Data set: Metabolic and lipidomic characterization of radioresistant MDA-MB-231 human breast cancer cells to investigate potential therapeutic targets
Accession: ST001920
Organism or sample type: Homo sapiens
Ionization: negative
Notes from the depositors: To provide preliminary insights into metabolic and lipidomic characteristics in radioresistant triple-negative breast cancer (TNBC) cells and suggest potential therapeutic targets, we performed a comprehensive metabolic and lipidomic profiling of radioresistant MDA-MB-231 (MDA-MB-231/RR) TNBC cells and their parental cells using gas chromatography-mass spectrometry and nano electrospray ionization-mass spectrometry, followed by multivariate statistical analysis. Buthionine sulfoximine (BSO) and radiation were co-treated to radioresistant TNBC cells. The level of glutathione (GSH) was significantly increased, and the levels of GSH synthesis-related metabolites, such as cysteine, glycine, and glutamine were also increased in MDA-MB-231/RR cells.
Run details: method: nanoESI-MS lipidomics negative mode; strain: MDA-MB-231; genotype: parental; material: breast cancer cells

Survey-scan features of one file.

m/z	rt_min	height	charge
775.5	0.11	2.8e3	-
1064.3	0.11	2.6e3	-
641.1	0.11	2.4e3	-
806.6	0.11	4.1e3	-
816.5	0.11	3.6e3	-
861.3	0.11	3.0e3	-
783.9	0.12	4.1e3	-
831.6	0.12	3.5e3	-
774.7	0.12	3.3e3	-
844.5	0.12	3.1e3	-
836.2	0.12	3.0e3	-
1038.5	0.12	2.9e3	1
1087.7	0.12	2.7e3	-
837.5	0.12	2.7e3	1
783.3	0.12	2.4e3	-
790.5	0.12	5.3e3	-
510.8	0.12	4.5e3	-
718.6	0.12	4.1e3	-
550.1	0.12	3.9e3	-
819.4	0.12	3.8e3	-
833.6	0.12	3.8e3	-
615.2	0.12	3.5e3	-
597.5	0.12	3.4e3	-
693.5	0.12	2.7e3	-
721.6	0.12	2.5e3	-
595.2	0.12	6.3e3	-
538.2	0.12	5.6e3	-
508.2	0.12	2.8e3	-
509.8	0.12	2.7e3	-
887.6	0.12	6.5e3	-
886.7	0.12	6.3e3	-
784.4	0.12	4.2e3	-
1012.5	0.12	3.4e3	-
614.4	0.12	3.1e3	-
618.0	0.12	3.1e3	-
606.1	0.12	2.6e3	-
1014.7	0.12	2.6e3	-
607.1	0.12	4.8e3	-
556.9	0.12	4.4e3	-
758.6	0.12	3.8e3	-
747.2	0.12	3.3e3	-
551.0	0.12	3.2e3	-
596.9	0.12	3.0e3	-
862.6	0.12	3.0e3	-
1039.8	0.12	2.9e3	-
532.6	0.12	2.6e3	-
1042.4	0.12	2.6e3	-
820.4	0.12	2.5e3	-
575.6	0.12	2.4e3	-
613.1	0.13	4.5e3	-
792.6	0.13	4.0e3	-
512.3	0.13	3.3e3	-
745.6	0.13	2.6e3	-
611.2	0.13	5.8e3	-
864.6	0.13	3.8e3	1
889.6	0.13	3.6e3	-
576.0	0.13	3.5e3	-
553.1	0.13	2.8e3	-
716.7	0.13	2.6e3	-
559.5	0.13	5.5e3	-
559.9	0.13	5.5e3	-
578.1	0.13	5.0e3	-
639.9	0.13	2.9e3	-
1042.5	0.13	2.7e3	-
789.4	0.13	6.0e3	-
606.2	0.13	2.9e3	-
774.4	0.13	2.8e3	-
834.4	0.14	4.1e3	-
883.6	0.14	3.1e3	1
617.0	0.14	3.1e3	-
888.6	0.14	4.7e3	-
1066.2	0.14	3.9e3	-
617.0	0.14	3.2e3	-
750.5	0.14	2.9e3	-
837.8	0.14	2.5e3	-
567.6	0.14	2.5e3	-
761.1	0.14	5.5e3	1
810.5	0.14	3.7e3	-
640.0	0.14	3.3e3	-
630.9	0.14	3.1e3	-
1014.4	0.14	3.1e3	-
579.7	0.14	2.7e3	-
1042.8	0.14	2.6e3	-
612.1	0.14	5.3e3	-
818.2	0.14	4.6e3	-
611.7	0.14	4.3e3	-
861.6	0.14	4.2e3	-
832.7	0.14	3.0e3	-
911.6	0.14	2.5e3	1
745.5	0.14	2.4e3	-
760.7	0.15	6.6e3	1
558.4	0.15	5.4e3	-
592.1	0.15	4.8e3	-
783.8	0.15	3.6e3	-
886.6	0.15	5.8e3	-
593.7	0.15	5.7e3	-
567.1	0.15	4.9e3	-
836.5	0.15	4.3e3	-
1067.4	0.15	3.0e3	-
718.3	0.15	2.6e3	-
